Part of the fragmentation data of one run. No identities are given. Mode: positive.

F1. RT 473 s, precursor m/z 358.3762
83.089 56
95.089 47
105.036 62
109.107 53
163.079 127
177.012 67
296.341 78
310.354 429
311.359 96
322.353 168
323.355 72
338.344 56
340.366 999
341.366 170
355.287 58
356.294 333
358.380 71

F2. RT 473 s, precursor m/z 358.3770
95.088 72
105.038 43
163.079 72
296.335 63
310.353 446
311.357 98
322.354 238
340.365 999
341.371 165
356.293 125

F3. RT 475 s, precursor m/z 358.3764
95.088 65
109.104 53
296.340 78
310.354 452
311.359 101
322.355 185
323.356 50
340.365 999
341.368 189

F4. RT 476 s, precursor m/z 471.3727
97.104 18
109.105 23
111.046 16
123.120 16
135.086 21
147.117 21
153.095 15
159.119 22
171.109 21
175.116 15
189.118 26
299.200 15
411.334 27
425.345 34
426.358 23
437.351 103
438.348 38
453.348 49
454.349 25
455.359 53
469.350 38
471.373 999

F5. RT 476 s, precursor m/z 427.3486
107.089 22
109.103 21
121.104 31
125.097 32
129.073 22
133.105 28
135.118 23
157.104 42
159.120 21
179.075 28
197.087 20
213.171 20
225.079 48
225.165 20
253.202 19
369.307 25
381.322 126
382.326 77
393.363 36
411.367 44
425.326 22
427.347 999

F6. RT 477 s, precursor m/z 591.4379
411.371 999
412.375 337
413.379 45
589.441 132

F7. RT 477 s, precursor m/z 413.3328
81.074 9
107.053 13
107.089 9
109.106 8
123.120 7
131.092 8
135.121 10
145.107 7
147.123 16
157.107 16
183.124 7
393.359 14
411.322 21
411.372 135
413.333 999

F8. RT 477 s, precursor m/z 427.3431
95.089 38
107.088 28
121.105 30
123.115 21
131.090 26
135.117 30
149.137 24
159.126 22
173.103 25
175.155 22
197.138 24
201.133 22
243.180 25
273.230 37
340.281 23
381.323 227
382.329 70
393.359 25
411.337 23
411.374 25
425.339 21
427.347 999

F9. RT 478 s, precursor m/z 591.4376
411.371 999
412.375 306
413.379 46
589.441 131

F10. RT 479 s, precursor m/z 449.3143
89.062 29
121.099 38
131.090 33
133.086 44
145.106 31
159.123 36
446.373 34
447.311 102
449.313 999

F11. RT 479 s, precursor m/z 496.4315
133.090 58
383.140 75
439.201 208
493.338 999
494.344 561
494.576 83

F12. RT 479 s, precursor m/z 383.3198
145.105 54
176.969 50
383.324 999

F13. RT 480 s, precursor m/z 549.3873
142.061 10
337.113 33
421.227 14
545.406 9
546.417 199
547.374 76
547.414 53
549.387 999

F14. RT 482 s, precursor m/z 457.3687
133.104 45
135.120 56
161.139 50
175.155 42
215.147 42
421.354 429
422.359 168
437.351 114
438.356 55
439.365 188
440.373 79
455.360 999

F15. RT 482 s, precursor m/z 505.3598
501.389 22
502.390 502
503.392 181
505.360 999

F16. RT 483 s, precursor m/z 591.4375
411.371 999
412.374 337
413.377 45
589.440 804
591.445 61

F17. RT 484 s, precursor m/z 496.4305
85.104 74
89.062 460
133.089 254
149.099 73
177.117 149
239.156 81
283.180 95
329.094 103
365.198 396
366.198 97
383.148 118
385.154 427
411.372 115
439.205 245
441.220 852
442.213 107
479.405 107
493.339 999
494.341 473
494.582 136

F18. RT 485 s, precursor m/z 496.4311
89.062 307
109.103 96
125.062 83
133.088 283
135.121 78
177.115 199
365.200 388
385.150 143
393.198 126
439.206 350
441.219 619
442.228 138
493.337 999
494.341 526
494.577 386

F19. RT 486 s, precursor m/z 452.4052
89.062 157
95.087 97
107.088 85
133.089 116
175.118 75
175.153 109
191.188 106
195.131 85
213.169 106
233.152 78
239.156 104
389.356 135
395.373 80
417.345 259
418.351 100
419.349 76
421.363 77
435.331 101
435.356 162
437.348 170
449.313 999
450.315 567

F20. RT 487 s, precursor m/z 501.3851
315.189 7
441.231 5
442.222 10
498.288 22
498.368 5
499.293 6
499.369 30
501.386 999

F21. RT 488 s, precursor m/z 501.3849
189.118 6
225.107 8
227.135 9
313.279 7
442.224 9
498.288 30
499.292 27
499.366 37
501.386 999

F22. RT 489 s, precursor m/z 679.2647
337.111 503
338.116 106
365.144 999
366.147 190
677.250 41
677.493 126

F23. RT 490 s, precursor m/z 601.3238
177.033 29
179.073 79
259.039 99
260.044 15
315.103 338
316.106 41
365.143 21
427.191 14
443.187 17
445.204 18
471.182 90
472.189 25
499.253 87
500.255 24
501.270 45
502.271 16
527.248 135
528.253 39
545.261 152
546.262 36
599.422 65
601.322 999

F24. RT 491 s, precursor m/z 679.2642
337.112 438
338.114 67
365.143 999
366.146 189
367.151 42
514.422 44
677.477 70

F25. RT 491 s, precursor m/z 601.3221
177.033 29
179.072 122
259.040 165
260.042 17
315.104 403
316.107 47
427.193 17
443.191 42
445.206 18
471.185 113
472.188 20
499.253 120
500.257 35
501.268 53
527.248 165
528.252 44
545.258 168
546.263 49
599.427 19
601.322 999

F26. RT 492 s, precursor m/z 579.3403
152.998 72
162.982 64
180.994 446
199.005 87
216.994 83
219.011 99
235.005 363
237.057 100
244.990 216
263.001 999
264.004 92
291.069 45
319.063 152
375.128 56
393.140 54
449.204 72

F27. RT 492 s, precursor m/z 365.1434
243.107 156
365.145 999

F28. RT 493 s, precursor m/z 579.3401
152.998 73
162.983 84
180.994 480
199.005 93
216.994 95
219.010 95
235.005 392
237.057 99
244.990 212
263.001 999
264.004 95
281.012 45
291.069 43
319.065 140
375.129 52
393.139 58
449.201 65

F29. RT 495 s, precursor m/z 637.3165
147.120 56
337.030 236
337.111 47
393.095 345
394.097 71
469.125 62
525.189 299
526.193 102
581.254 999
582.257 339
583.260 53
637.317 422

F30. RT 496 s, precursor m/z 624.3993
540.016 104
622.040 999

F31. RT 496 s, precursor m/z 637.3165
147.120 111
239.053 56
295.116 47
325.204 57
337.031 291
337.110 47
393.093 396
394.097 73
469.128 69
525.189 333
526.192 96
581.252 999
582.255 293
583.261 60
637.316 371

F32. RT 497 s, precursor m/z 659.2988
136.067 45
317.177 62
337.111 47
349.189 44
639.312 46
656.440 88
657.349 47
657.465 999
659.300 912

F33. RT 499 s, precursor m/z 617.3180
179.074 89
259.039 111
269.140 179
315.102 178
317.179 65
331.100 84
351.967 67
389.179 105
393.978 169
413.982 128
415.978 90
455.996 129
476.002 158
477.996 330
540.014 909
543.240 74
558.026 308
561.252 164
613.928 74
614.438 189
615.443 153
617.316 999

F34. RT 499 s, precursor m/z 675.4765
337.112 420
338.115 47
365.143 818
366.148 83
525.185 47
581.248 107
637.324 55
638.315 41
672.436 64
672.939 49
673.490 229
675.477 999

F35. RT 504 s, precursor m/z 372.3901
81.074 41
95.088 69
310.353 111
324.369 503
325.370 124
336.368 219
354.379 999
355.383 203
372.389 49

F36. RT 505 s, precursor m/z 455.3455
107.088 33
121.105 34
133.105 36
135.122 41
145.106 36
147.121 39
149.134 56
159.124 39
161.134 30
173.138 39
185.137 34
255.217 43
297.195 32
395.345 42
407.342 46
435.333 77
436.347 31
437.351 138
438.352 81
452.331 38
453.344 131
455.343 999

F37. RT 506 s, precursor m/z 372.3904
95.088 63
310.354 67
324.369 444
325.372 114
336.368 168
354.379 999
355.381 187

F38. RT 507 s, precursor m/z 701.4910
184.076 65
227.133 9
310.293 12
337.119 8
365.141 19
698.460 15
698.533 15
699.373 9
699.477 45
701.492 999

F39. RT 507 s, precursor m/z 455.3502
121.105 65
123.119 43
133.105 43
135.117 37
147.121 31
149.062 39
149.137 74
150.141 29
159.121 54
171.118 37
191.148 29
257.198 34
299.205 34
419.339 47
435.337 76
437.349 115
438.353 55
439.354 38
452.323 32
453.345 114
455.345 999

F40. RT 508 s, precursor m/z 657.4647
189.114 12
227.130 9
310.288 12
319.141 9
339.119 8
415.242 13
654.449 21
654.520 8
655.456 47
655.886 8
657.464 999

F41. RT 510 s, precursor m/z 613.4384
109.103 14
203.020 9
315.164 12
317.178 77
318.185 10
427.358 20
537.310 9
610.355 12
610.443 14
611.415 173
611.916 102
613.437 999

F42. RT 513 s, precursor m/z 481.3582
97.103 27
478.340 58
479.355 87
481.358 999

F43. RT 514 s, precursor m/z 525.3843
211.098 28
243.123 24
251.057 24
483.351 27
522.360 79
522.605 84
523.264 26
523.366 579
525.383 999

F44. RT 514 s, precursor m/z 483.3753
83.090 78
95.087 56
97.101 138
105.038 42
107.087 62
125.098 177
126.101 45
137.135 43
153.095 46
171.106 100
189.119 160
227.134 62
239.244 75
480.512 48
480.558 122
481.358 999
481.560 45
483.371 615

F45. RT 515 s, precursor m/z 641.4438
117.094 18
149.060 17
175.140 13
186.125 11
303.145 12
305.161 38
325.205 102
326.210 25
337.113 48
338.117 13
389.263 19
505.335 12
563.383 10
638.434 22
638.513 13
639.361 15
639.445 32
641.446 999

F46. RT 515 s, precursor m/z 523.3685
95.086 34
209.078 49
309.287 83
521.351 303
523.370 999

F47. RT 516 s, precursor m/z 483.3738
107.089 53
123.082 50
125.098 149
171.104 68
189.117 87
480.552 59
481.297 81
481.358 999
481.562 109
483.373 225

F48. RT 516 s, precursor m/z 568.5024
95.090 262
109.103 363
123.121 267
207.216 196
225.225 310
252.233 182
262.260 256
263.241 458
266.259 267
280.267 999
281.263 239
293.212 166
294.249 230
298.283 374
309.288 208
312.257 680
368.351 192
532.486 274
550.494 214
565.369 223
565.429 217
566.346 214

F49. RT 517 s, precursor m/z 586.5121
95.087 136
109.104 138
123.120 125
125.135 119
207.215 122
225.226 386
252.234 118
262.255 220
263.242 416
270.246 116
280.268 999
281.271 211
294.247 168
298.280 282
299.280 94
312.258 491
326.272 105
532.480 283
550.486 170
558.024 155
583.421 289
584.426 189

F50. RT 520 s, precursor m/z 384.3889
109.103 134
336.366 238
337.372 113
348.368 267
349.368 75
366.377 999
367.382 295
368.386 44

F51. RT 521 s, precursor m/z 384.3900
107.087 42
109.103 44
336.367 349
337.372 68
348.367 304
349.370 66
366.379 999
367.381 216

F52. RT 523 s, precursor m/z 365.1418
95.088 175
105.072 184
107.089 104
109.105 107
119.087 97
121.105 98
123.120 100
131.090 196
133.102 299
143.089 83
145.104 648
147.119 316
157.105 99
159.120 661
161.137 110
173.136 161
175.154 88
185.138 140
199.152 176
336.370 95
348.373 96
365.141 999

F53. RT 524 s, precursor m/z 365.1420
81.072 180
83.087 66
93.070 61
95.089 95
105.073 164
107.085 55
109.102 98
119.089 83
131.088 135
133.105 262
135.119 70
145.106 340
147.119 270
157.105 157
159.120 285
161.136 54
173.139 90
199.153 75
213.167 85
241.200 54
336.364 71
365.142 999

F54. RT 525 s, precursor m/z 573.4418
135.120 17
159.115 17
165.166 18
199.137 23
209.010 17
237.008 35
255.019 18
261.115 16
337.109 72
365.144 39
425.334 15
570.412 27
570.453 30
571.420 65
573.441 999

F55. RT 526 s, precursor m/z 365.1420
81.072 140
95.087 67
105.037 64
105.072 74
117.070 52
119.085 68
121.107 77
131.088 91
133.104 130
145.104 148
147.119 148
149.136 52
157.105 109
159.121 280
171.124 48
173.133 58
213.167 78
243.099 47
336.370 50
348.368 74
365.142 999

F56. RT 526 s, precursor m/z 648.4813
87.047 73
99.081 45
108.088 67
115.077 40
117.093 100
137.107 43
175.137 84
279.000 47
337.111 999
338.117 118
645.485 113

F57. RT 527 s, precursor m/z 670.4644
115.077 9
117.091 13
157.106 10
184.079 32
325.206 15
353.271 8
365.145 26
389.256 12
407.210 21
425.343 8
447.314 10
505.345 8
543.239 10
563.388 17
617.297 8
621.428 16
667.427 43
667.518 110
668.417 16
668.473 27
668.526 42
670.464 999

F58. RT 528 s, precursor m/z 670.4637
117.094 14
157.106 13
175.137 10
184.076 47
233.183 12
313.206 11
325.205 20
331.221 11
365.142 20
389.262 18
407.211 58
447.292 22
505.350 13
563.373 12
667.406 34
667.522 79
667.894 8
667.952 11
668.410 19
668.525 38
670.464 999

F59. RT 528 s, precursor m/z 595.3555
135.118 20
147.123 22
151.115 29
183.140 23
199.137 66
261.137 63
279.237 31
312.262 17
391.218 22
465.220 20
519.263 21
537.274 87
539.292 90
540.281 27
592.424 25
593.338 401
593.414 51
593.443 58
595.355 999

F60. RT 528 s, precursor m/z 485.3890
111.120 34
135.117 36
199.134 30
209.120 37
466.394 32
483.370 57
485.390 999

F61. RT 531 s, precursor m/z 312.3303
88.077 184
105.036 179
116.973 43
135.081 55
149.062 632
150.066 63
310.316 47
312.331 999

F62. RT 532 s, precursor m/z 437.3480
107.087 18
109.103 23
119.088 16
123.118 18
133.102 17
135.120 21
137.136 13
149.098 28
149.134 15
161.136 14
173.135 19
177.167 22
187.151 15
189.168 22
191.184 27
215.183 15
233.197 27
235.172 35
287.243 77
419.336 39
423.366 26
437.348 999

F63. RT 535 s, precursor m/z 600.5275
95.089 155
109.101 218
123.120 161
248.242 143
249.225 257
253.257 160
261.135 230
263.240 143
266.248 405
267.258 153
280.267 611
281.274 158
284.261 219
322.285 153
326.277 242
340.293 294
365.145 310
437.356 198
546.509 150
564.513 244
597.435 999
598.449 454

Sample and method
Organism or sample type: Homo sapiens
Mass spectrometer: maXis
Preparation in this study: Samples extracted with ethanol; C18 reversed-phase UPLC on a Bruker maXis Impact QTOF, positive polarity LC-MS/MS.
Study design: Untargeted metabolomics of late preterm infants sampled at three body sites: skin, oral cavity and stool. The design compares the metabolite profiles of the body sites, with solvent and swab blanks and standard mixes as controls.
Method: C18 RP-UPLC maXis Impact positive mode
Material: skin swab
Clinical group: healthy late preterm infant
